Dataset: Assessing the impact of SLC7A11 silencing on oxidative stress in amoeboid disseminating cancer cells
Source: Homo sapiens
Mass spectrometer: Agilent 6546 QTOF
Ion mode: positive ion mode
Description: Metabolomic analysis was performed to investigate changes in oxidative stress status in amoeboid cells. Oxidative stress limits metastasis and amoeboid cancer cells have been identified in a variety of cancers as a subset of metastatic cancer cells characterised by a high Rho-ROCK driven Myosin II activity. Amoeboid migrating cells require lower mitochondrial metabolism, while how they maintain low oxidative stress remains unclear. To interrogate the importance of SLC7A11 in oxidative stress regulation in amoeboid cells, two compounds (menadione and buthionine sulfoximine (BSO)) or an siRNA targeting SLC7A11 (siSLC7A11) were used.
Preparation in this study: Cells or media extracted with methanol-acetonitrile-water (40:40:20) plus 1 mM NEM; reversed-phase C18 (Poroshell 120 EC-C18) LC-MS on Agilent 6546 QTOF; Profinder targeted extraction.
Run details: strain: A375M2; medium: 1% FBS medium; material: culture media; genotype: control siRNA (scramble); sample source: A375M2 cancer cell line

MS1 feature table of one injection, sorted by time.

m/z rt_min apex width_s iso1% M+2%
418.615 8.38 6.5e3 9 59 -
416.126 8.38 6.1e3 8 - -
261.128 8.40 3.9e4 6 17 -
327.152 8.40 3.8e4 5 21 -
456.076 8.40 1.6e4 7 - -
587.161 8.40 1.4e4 6 - -
197.988 8.40 1.2e4 19 - -
281.096 8.40 9.4e3 6 - -
1067.167 8.40 7.4e3 6 - -
1051.200 8.40 6.8e3 5 - -
291.131 8.40 6.5e3 6 - -
439.108 8.40 6.4e3 7 - -
418.703 8.40 6.2e3 9 69 -
632.037 8.41 1.6e4 5 - -
100.111 8.41 1.3e4 9 - -
144.100 8.41 1.3e4 6 - -
281.075 8.41 9.8e3 5 - -
462.092 8.41 8.4e3 6 - -
737.123 8.41 7.8e3 10 - -
547.169 8.41 6.6e3 10 - -
136.059 8.41 6.6e3 8 - -
229.153 8.43 3.2e4 6 14 -
297.139 8.43 2.7e4 5 - -
275.157 8.43 1.3e4 6 - -
188.090 8.43 1.1e4 6 - -
142.085 8.43 7.7e3 6 - -
358.199 8.43 7.3e3 5 - -
215.137 8.43 6.7e3 6 - -
169.132 8.45 1.3e4 14 - -
877.274 8.46 2.9e4 6 47 20
480.097 8.46 2.7e4 8 22 -
905.260 8.46 1.7e4 5 47 -
397.205 8.46 1.5e4 7 23 -
125.539 8.46 1.2e4 7 - -
195.111 8.46 1.1e4 17 - -
379.194 8.46 1.0e4 6 - -
899.254 8.46 1.0e4 6 49 -
132.042 8.46 9.6e3 6 - -
832.015 8.46 9.5e3 8 32 -
155.080 8.46 9.1e3 18 - -
1097.188 8.46 8.8e3 5 - -
915.225 8.46 8.6e3 11 - -
267.093 8.46 8.0e3 10 - -
921.229 8.46 8.0e3 6 43 -
618.106 8.46 7.0e3 6 - -
108.054 8.46 6.2e3 6 - -
883.278 8.48 4.1e4 5 48 21
628.022 8.48 3.5e4 6 106 -
177.062 8.48 3.0e4 6 - -
656.054 8.48 2.8e4 8 27 13
106.039 8.48 2.0e4 6 - -
306.188 8.48 1.6e4 7 - -
148.049 8.48 1.5e4 7 - -
635.348 8.48 1.4e4 7 116 -
290.100 8.48 1.2e4 8 - -
579.196 8.48 1.0e4 8 32 -
140.001 8.48 1.0e4 6 - -
119.035 8.48 9.2e3 7 - -
269.110 8.48 8.4e3 9 - -
486.106 8.48 8.4e3 7 - -
255.132 8.48 8.1e3 6 - -
317.073 8.48 8.1e3 5 - -
178.070 8.48 7.7e3 6 - -
349.135 8.48 7.3e3 8 - -
582.329 8.48 6.8e3 5 - -
107.048 8.48 6.3e3 17 - -
344.123 8.48 6.2e3 12 - -
277.113 8.50 3.8e4 6 19 -
640.080 8.50 8.2e3 7 37 -
235.117 8.50 7.9e3 16 - -
121.990 8.50 7.5e3 10 - -
662.068 8.50 7.0e3 7 - -
138.090 8.50 6.5e3 16 - -
294.104 8.50 6.2e3 12 - -
678.038 8.50 6.2e3 10 - -
103.053 8.51 2.6e4 18 - -
428.825 8.51 1.5e4 16 - -
293.108 8.51 1.5e4 12 - -
293.042 8.51 1.2e4 10 - -
460.128 8.51 1.0e4 11 - -
323.132 8.51 9.9e3 7 - -
480.164 8.51 9.3e3 12 - -
173.079 8.53 2.8e4 6 - -
198.939 8.53 1.5e4 16 17 22
469.004 8.53 1.1e4 13 - -
672.027 8.53 1.1e4 24 28 -
345.114 8.53 7.1e3 5 - -
281.122 8.53 6.8e3 17 - -
188.071 8.53 6.2e3 9 - -
236.898 8.55 2.4e4 17 - -
116.940 8.55 1.9e4 17 - -
140.949 8.55 9.6e3 18 - -
826.009 8.55 7.7e3 31 - -
847.989 8.55 6.2e3 25 - -
299.059 8.55 6.1e3 8 - -
176.970 8.56 2.7e4 15 - -
102.925 8.56 2.2e4 15 - -
249.155 8.56 1.9e4 11 18 -
374.138 8.56 1.3e4 7 - -
349.107 8.56 9.6e3 8 - -
186.147 8.56 7.6e3 5 - -
258.879 8.56 6.3e3 14 - -
469.149 8.58 3.8e4 11 26 -
491.131 8.58 2.9e4 6 25 -
116.069 8.58 2.5e4 11 - -
275.105 8.58 2.4e4 8 16 -
417.171 8.58 1.4e4 7 - -
333.149 8.58 1.2e4 6 - -
329.079 8.58 1.2e4 12 - -
297.086 8.58 1.1e4 4 - -
242.097 8.58 1.1e4 13 - -
298.867 8.58 7.4e3 16 - -
229.099 8.58 6.2e3 5 - -
143.080 8.60 2.3e4 6 - -
156.064 8.60 2.3e4 6 - -
868.253 8.60 2.1e4 7 - -
181.095 8.60 2.1e4 7 - -
427.088 8.60 1.6e4 7 - -
132.101 8.60 1.6e4 5 - -
509.137 8.60 1.5e4 5 - -
450.100 8.60 1.4e4 6 - -
561.058 8.60 1.3e4 6 37 -
180.928 8.60 1.3e4 13 - -
300.164 8.60 1.2e4 12 - -
110.059 8.60 1.1e4 11 - -
446.116 8.60 1.1e4 7 47 -
450.154 8.60 1.0e4 11 28 -
364.095 8.60 9.9e3 6 - -
434.124 8.60 9.7e3 5 - -
246.933 8.60 9.1e3 18 - -
1089.179 8.60 8.6e3 7 47 38
247.053 8.60 8.5e3 4 - -
1105.141 8.60 8.3e3 7 43 38
434.633 8.60 7.3e3 6 - -
1084.163 8.60 7.2e3 7 - -
1259.128 8.60 6.8e3 6 - -
252.141 8.60 6.8e3 16 - -
791.220 8.60 6.8e3 6 56 -
244.116 8.60 6.8e3 5 - -
180.035 8.60 6.8e3 5 - -
681.175 8.60 6.8e3 5 - -
339.152 8.60 6.5e3 5 - -
396.113 8.60 6.4e3 6 49 -
227.100 8.60 6.3e3 6 - -
198.111 8.60 6.2e3 5 - -
124.074 8.61 3.0e4 5 - -
361.134 8.61 2.0e4 6 - -
586.101 8.61 2.0e4 6 22 -
1083.163 8.61 1.9e4 7 34 -
261.142 8.61 1.8e4 5 - -
361.078 8.61 1.6e4 5 - -
246.045 8.61 1.6e4 5 - -
438.194 8.61 1.4e4 6 - -
473.078 8.61 1.3e4 6 37 -
913.217 8.61 1.3e4 7 44 -
537.131 8.61 1.2e4 5 32 -
248.060 8.61 1.2e4 7 - -
170.080 8.61 1.2e4 4 - -
335.103 8.61 1.2e4 4 - -
476.202 8.61 1.1e4 10 - -
218.938 8.61 1.1e4 18 - -
142.031 8.61 1.0e4 6 - -
106.064 8.61 9.0e3 6 - -
436.631 8.61 8.9e3 5 - -
374.902 8.61 8.8e3 12 - -
1067.193 8.61 8.6e3 7 39 32
238.022 8.61 7.9e3 5 - -
890.234 8.61 7.6e3 7 - -
182.051 8.61 6.7e3 7 - -
283.123 8.61 6.2e3 7 - -
156.079 8.63 2.9e4 4 - -
202.084 8.63 2.4e4 4 - -
468.111 8.63 1.4e4 9 34 -
585.369 8.63 1.2e4 5 39 -
128.048 8.63 1.2e4 3 - -
218.887 8.63 7.4e3 19 - -
907.202 8.65 2.2e4 8 38 -
524.153 8.65 7.6e3 7 - -
252.863 8.66 8.3e3 8 - -
431.105 8.68 1.3e4 11 27 -
656.065 8.68 9.2e3 6 - -
409.939 8.68 7.2e3 5 - -
502.084 8.68 7.0e3 8 - -
109.012 8.70 3.8e4 8 - -
284.007 8.70 3.4e4 6 19 -
631.158 8.70 2.1e4 8 28 14
140.069 8.70 2.0e4 11 14 -
122.044 8.70 1.7e4 9 16 20
242.914 8.70 1.6e4 6 - -
377.993 8.70 1.5e4 6 - -
166.016 8.70 1.5e4 12 - -
150.039 8.70 1.5e4 8 - -
276.019 8.70 1.5e4 5 - -
358.002 8.70 1.4e4 9 - -
246.024 8.70 1.1e4 9 - -
198.059 8.70 1.0e4 8 - -
122.027 8.70 1.0e4 8 - -
434.842 8.70 1.0e4 7 - -
450.113 8.70 8.7e3 6 - -
461.957 8.70 8.0e3 4 - -
